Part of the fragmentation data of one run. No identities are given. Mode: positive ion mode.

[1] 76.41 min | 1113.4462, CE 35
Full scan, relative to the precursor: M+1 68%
Dominant: m/z 725.5724,919.4946,937.5581
Major: m/z 699.3557,741.5462,769.5079,1053.6517,1069.6038,1085.5200,1095.6177

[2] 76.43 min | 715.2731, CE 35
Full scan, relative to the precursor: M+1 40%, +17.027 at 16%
Dominant: m/z 569.0822,587.4537,697.6800,698.6922
Major: m/z 540.4839,541.4970,567.6215,655.4667,670.3558,672.9454

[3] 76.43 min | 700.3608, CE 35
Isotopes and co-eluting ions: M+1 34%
Dominant: m/z 553.3827
Major: m/z 570.4265,571.4307,681.4907,682.4094
Minor: m/z 375.4069,569.4453,607.4100,624.4164,625.5105

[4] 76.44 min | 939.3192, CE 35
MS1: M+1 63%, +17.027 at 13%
Dominant: m/z 635.2399,681.3263,800.9544,922.5593
Major: m/z 664.4407,709.4659,765.7160,772.6432,776.5308,921.3560

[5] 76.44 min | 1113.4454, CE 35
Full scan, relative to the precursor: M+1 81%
Dominant: m/z 919.4515
Major: m/z 699.4653,723.3930,725.5336,741.4665,769.4550,891.4761,937.6827,1085.7507,1095.5605

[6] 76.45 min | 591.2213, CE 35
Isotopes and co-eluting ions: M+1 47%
Dominant: m/z 247.1399,327.1667
Major: m/z 203.0896,205.0803
Minor: m/z 175.1512,189.1430,295.2250,325.3566,573.2473
Trace: m/z 201.0588

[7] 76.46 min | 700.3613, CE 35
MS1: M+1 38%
Dominant: m/z 553.4213
Major: m/z 570.4666,571.3829,681.5637,682.4518
Minor: m/z 375.3929,569.5261,607.4720,625.5064
Trace: m/z 535.3836

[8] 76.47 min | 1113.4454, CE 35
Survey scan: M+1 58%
Dominant: m/z 725.4778,919.5719,937.5040,1085.6421
Major: m/z 575.3472,695.3824,723.4546,741.4292,769.4779,1095.5370

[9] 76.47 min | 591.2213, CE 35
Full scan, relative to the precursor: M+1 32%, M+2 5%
Dominant: m/z 247.0761,327.1883
Major: m/z 203.1046
Minor: m/z 189.1615,205.1278,295.1165,325.2833,573.3503
Trace: m/z 175.0021,201.1215

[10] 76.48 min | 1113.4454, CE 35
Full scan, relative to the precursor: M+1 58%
Dominant: m/z 769.3738,919.4735,937.5273
Major: m/z 723.3906,725.6364,741.4401,920.5793,938.4568,1085.5669,1095.4855

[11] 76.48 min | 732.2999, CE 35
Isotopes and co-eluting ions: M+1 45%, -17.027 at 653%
Dominant: m/z 584.4395,713.5117,714.4658
Major: m/z 515.4247,555.3410,585.4315,594.8765,615.6428,688.2890,715.4414

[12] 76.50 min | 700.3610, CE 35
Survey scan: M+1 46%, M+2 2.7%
Dominant: m/z 553.3914
Major: m/z 570.4206,571.3726,682.4829
Minor: m/z 375.4045,409.3864,607.4652,625.4512,681.5833
Trace: m/z 569.4261

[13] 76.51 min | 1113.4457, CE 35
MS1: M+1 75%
Dominant: m/z 741.4971,769.3956,919.5448,920.5913,937.5549,1085.5078
Major: m/z 723.3451,725.5110,938.5103,1095.5432

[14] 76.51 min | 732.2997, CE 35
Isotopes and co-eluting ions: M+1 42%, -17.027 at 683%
Dominant: m/z 584.0507,713.8261
Major: m/z 471.7786,585.0441,639.5557,643.7967,687.7068,699.6329,700.7245,714.7350

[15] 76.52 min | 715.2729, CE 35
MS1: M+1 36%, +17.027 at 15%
Dominant: m/z 569.3728,587.4850,698.4405
Major: m/z 343.6603,494.1818,699.6919
Minor: m/z 359.2430,555.3422,588.5551,680.4688

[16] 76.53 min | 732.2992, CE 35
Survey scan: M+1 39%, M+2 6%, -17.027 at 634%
Dominant: m/z 570.0757,601.5392,643.8438,700.0637,713.6354,714.4716
Major: m/z 513.5950,552.5771,584.4509,585.4488

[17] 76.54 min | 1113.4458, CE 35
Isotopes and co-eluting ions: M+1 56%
Dominant: m/z 725.5754,741.4084,919.5088,937.5190,1085.5579
Major: m/z 723.5120,769.4979,920.5483,938.4963,1086.4773

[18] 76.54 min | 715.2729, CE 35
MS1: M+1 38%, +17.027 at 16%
Dominant: m/z 569.4030,587.4017,588.2852,698.5148,699.5033
Major: m/z 327.4071,399.2339,410.4997,654.5246,700.4337

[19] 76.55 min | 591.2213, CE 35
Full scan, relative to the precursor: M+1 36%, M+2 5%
Dominant: m/z 247.0543
Major: m/z 327.2901
Minor: m/z 189.0922,203.1964,205.0505,248.0420,295.1979,328.2946,573.0691,574.3071

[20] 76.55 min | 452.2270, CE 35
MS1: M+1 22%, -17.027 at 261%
Dominant: m/z 435.1055
Major: m/z 417.2257,418.2408,434.2222,435.9487
Minor: m/z 311.3007
Trace: m/z 312.3340,393.3837,400.3169,436.7373

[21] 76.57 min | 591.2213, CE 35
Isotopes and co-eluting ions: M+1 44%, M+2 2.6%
Dominant: m/z 247.0275
Major: m/z 203.1126,327.3383
Minor: m/z 189.1467,205.0917,248.1097,295.1472,326.7108,328.3401,573.2881

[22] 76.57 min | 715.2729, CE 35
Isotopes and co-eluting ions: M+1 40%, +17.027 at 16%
Dominant: m/z 569.4124,570.4223,698.3849,699.3960
Major: m/z 409.3243,557.4570,587.4540,654.5054,700.4788
Minor: m/z 494.2994

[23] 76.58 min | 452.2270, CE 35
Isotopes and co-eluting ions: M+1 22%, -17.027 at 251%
Dominant: m/z 434.2832,435.1764
Major: m/z 417.2964,418.2733,436.0311
Minor: m/z 311.3268,400.2873,416.6660
Trace: m/z 312.3530,437.0272

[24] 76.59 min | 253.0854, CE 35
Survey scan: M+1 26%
Dominant: m/z 151.0623
Major: m/z 235.1647
Minor: m/z 129.0281,152.0384,195.2200,197.0720,211.1256,217.1603,225.1559,238.0401

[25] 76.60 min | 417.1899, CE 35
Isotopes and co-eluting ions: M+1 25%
Dominant: m/z 213.2103,241.1088,245.2034,329.2324,333.2461,399.3358
Major: m/z 227.0950,305.1674,357.2216,389.4463

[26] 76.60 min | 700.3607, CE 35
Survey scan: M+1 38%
Dominant: m/z 553.4391
Major: m/z 554.5003,571.3668,682.4749
Minor: m/z 375.4346,409.2802,572.3881,607.4460,625.4460,683.4562

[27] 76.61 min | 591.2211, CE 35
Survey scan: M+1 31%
Dominant: m/z 247.0522,327.1136
Minor: m/z 189.0957,203.1414,205.1509,248.1463,295.2002,328.2920,573.2537,574.3140

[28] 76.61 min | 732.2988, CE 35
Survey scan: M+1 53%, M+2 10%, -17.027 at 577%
Dominant: m/z 603.2906,714.7040,715.7054
Major: m/z 342.1722,439.2020,466.8362,571.4407,585.3548,586.5005,659.5209

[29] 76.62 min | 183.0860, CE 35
Dominant: m/z 146.9859,164.9830
Minor: m/z 129.0260,141.9840
Trace: m/z 68.9358,99.0034,111.0346,123.0608

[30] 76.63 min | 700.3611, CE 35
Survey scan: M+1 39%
Dominant: m/z 553.4172,571.3593
Major: m/z 554.4029,572.3253,682.4080,683.3792
Minor: m/z 375.3128,607.4666,625.4591,626.5312

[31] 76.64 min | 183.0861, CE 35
Dominant: m/z 146.9686,165.0242
Minor: m/z 129.0304,141.8822
Trace: m/z 68.9967,98.9902,111.0465,123.0885

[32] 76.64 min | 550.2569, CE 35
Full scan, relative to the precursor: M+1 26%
Dominant: m/z 403.3101
Minor: m/z 372.3801,421.1664,475.4070,532.3647
Trace: m/z 531.4356

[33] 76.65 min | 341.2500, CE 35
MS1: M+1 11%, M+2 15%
Dominant: m/z 323.2593
Trace: m/z 109.0250,121.0925,135.1216,149.1454,256.2704,305.3225

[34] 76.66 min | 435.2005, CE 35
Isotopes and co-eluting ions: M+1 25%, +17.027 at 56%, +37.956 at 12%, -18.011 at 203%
Dominant: m/z 417.3204
Major: m/z 309.1895,403.2779,416.7018
Minor: m/z 205.1469,259.2778,339.2396,375.2827,389.2284,399.2966

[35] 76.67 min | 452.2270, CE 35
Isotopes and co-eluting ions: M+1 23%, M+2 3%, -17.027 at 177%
Dominant: m/z 417.2091,434.3174,434.9848
Major: m/z 311.2441,433.4389
Minor: m/z 391.3142,399.1902,419.2769
Trace: m/z 324.1793,415.0769

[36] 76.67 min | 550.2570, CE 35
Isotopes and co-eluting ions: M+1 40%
Dominant: m/z 403.3416
Major: m/z 372.3090
Minor: m/z 421.1802,475.3044
Trace: m/z 531.6039,532.4515

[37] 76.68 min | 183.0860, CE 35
Dominant: m/z 147.0775,165.0258
Minor: m/z 128.9525,141.9121
Trace: m/z 68.9459,99.0194,110.9930,123.1449

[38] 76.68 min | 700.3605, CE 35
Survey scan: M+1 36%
Dominant: m/z 553.3868,571.3801
Major: m/z 554.4107,572.3889,682.4111,683.3951
Minor: m/z 375.3119,607.4622,625.3503,626.4279

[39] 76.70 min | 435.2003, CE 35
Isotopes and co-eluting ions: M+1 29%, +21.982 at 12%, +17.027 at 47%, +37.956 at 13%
Dominant: m/z 403.2435,417.3099
Major: m/z 309.1810,416.6922
Minor: m/z 205.1582,254.0757,339.2444,375.3322,389.2860,418.2579

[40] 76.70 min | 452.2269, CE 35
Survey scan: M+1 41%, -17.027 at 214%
Dominant: m/z 417.3372,434.3350,435.1023
Major: m/z 311.2925,433.3442
Minor: m/z 393.2419,415.4905,416.6991,419.3086,420.3438

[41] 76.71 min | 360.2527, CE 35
Dominant: m/z 129.9971,342.2844
Major: m/z 341.2527
Minor: m/z 316.3204,324.3817,343.3698
Trace: m/z 181.1297,300.2675,314.2525,331.3689

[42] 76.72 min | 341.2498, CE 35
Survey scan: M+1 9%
Dominant: m/z 323.2788
Trace: m/z 121.0602,135.0773,147.0341,148.9715,160.9196,217.0508,245.1256,256.2532,305.3287

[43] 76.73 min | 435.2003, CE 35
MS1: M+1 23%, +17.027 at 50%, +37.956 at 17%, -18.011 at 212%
Dominant: m/z 403.3794,417.3051
Major: m/z 309.0972,416.4879
Minor: m/z 205.2023,267.1064,375.3269,389.1053,399.2579,418.2303

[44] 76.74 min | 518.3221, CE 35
Dominant: m/z 184.0979,500.4803

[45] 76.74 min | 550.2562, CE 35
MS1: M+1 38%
Dominant: m/z 403.2647
Minor: m/z 372.4003,421.3187,475.2740
Trace: m/z 179.0917,465.4185,531.6330,532.5211

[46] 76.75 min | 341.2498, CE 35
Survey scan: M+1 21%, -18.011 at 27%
Dominant: m/z 323.2527
Minor: m/z 247.2745
Trace: m/z 109.0383,121.0027,135.0704,149.0349,305.2950

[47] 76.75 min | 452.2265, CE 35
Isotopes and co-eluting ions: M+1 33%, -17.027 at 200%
Dominant: m/z 417.2664,434.3941,435.1571
Major: m/z 311.3499,419.4178,433.4665
Minor: m/z 184.0522,324.1215,416.1541,420.3449

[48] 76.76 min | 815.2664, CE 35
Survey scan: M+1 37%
Dominant: m/z 796.5347
Major: m/z 575.3925,667.8995,711.4305,771.6523
Minor: m/z 443.4106,685.5340,690.4885,723.6581,782.9368

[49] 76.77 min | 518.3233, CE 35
Dominant: m/z 184.1237,500.4087

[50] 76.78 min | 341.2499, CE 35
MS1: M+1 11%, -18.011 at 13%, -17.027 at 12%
Dominant: m/z 325.2972
Trace: m/z 307.3310,314.3840,326.2180

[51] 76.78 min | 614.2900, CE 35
Dominant: m/z 595.4783,596.4963
Major: m/z 537.5184,555.4045
Minor: m/z 424.8534,437.3937,539.3117,544.4653,549.3255,599.3918

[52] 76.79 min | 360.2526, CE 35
Dominant: m/z 129.9693,342.2684
Major: m/z 341.2220,343.3119
Minor: m/z 181.0999,300.2163,314.2766,324.2869,331.3339,332.3706

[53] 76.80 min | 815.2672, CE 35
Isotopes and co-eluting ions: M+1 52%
Dominant: m/z 796.4258
Major: m/z 667.1583,676.9679,753.2681,771.3878,797.5713
Minor: m/z 241.0523,421.3373,769.4155,807.7432

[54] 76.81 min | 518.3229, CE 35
Dominant: m/z 184.0399,500.4033

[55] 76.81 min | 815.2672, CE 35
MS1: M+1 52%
Dominant: m/z 573.3438,687.2339,771.6673,797.4571,798.5361
Major: m/z 644.4553,668.6462,741.3635,772.9837,781.3239

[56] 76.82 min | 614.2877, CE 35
Dominant: m/z 595.4485,596.3406
Major: m/z 395.4728,555.5816,567.3603,568.6895,570.0317,586.1785,602.5825,604.3823

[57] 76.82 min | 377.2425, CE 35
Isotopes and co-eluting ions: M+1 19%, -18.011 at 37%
Dominant: m/z 359.2630
Major: m/z 345.2717
Minor: m/z 181.0261,294.2390
Trace: m/z 179.1022,331.3653,333.2971,342.3039

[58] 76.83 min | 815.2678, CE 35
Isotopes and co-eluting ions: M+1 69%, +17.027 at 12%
Dominant: m/z 796.3813
Major: m/z 553.2802,654.7302,659.5848,682.6804,696.4249,769.2105,769.8516,792.4206,797.7689

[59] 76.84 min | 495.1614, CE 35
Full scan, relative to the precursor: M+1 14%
Dominant: m/z 395.1410
Minor: m/z 185.0332,187.1290,205.1287,373.0725,451.3778,476.4111
Trace: m/z 161.0704,342.2465,477.3758

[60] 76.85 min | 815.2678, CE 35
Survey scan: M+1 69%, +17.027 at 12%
Dominant: m/z 677.2839,797.4578
Major: m/z 365.3006,660.4360,695.3469,743.4009,746.2279,779.9017,789.5742,798.6000

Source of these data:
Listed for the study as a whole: Petroselinum crispum, blank sample
Acquired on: LTQ-FT (Thermo Fisher Scientific)
Run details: treatment: cultivation shelf grown; organism: Petroselinum crispum; cultivar: Paramount; tissue: root
Data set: LC-MS analysis of parsley
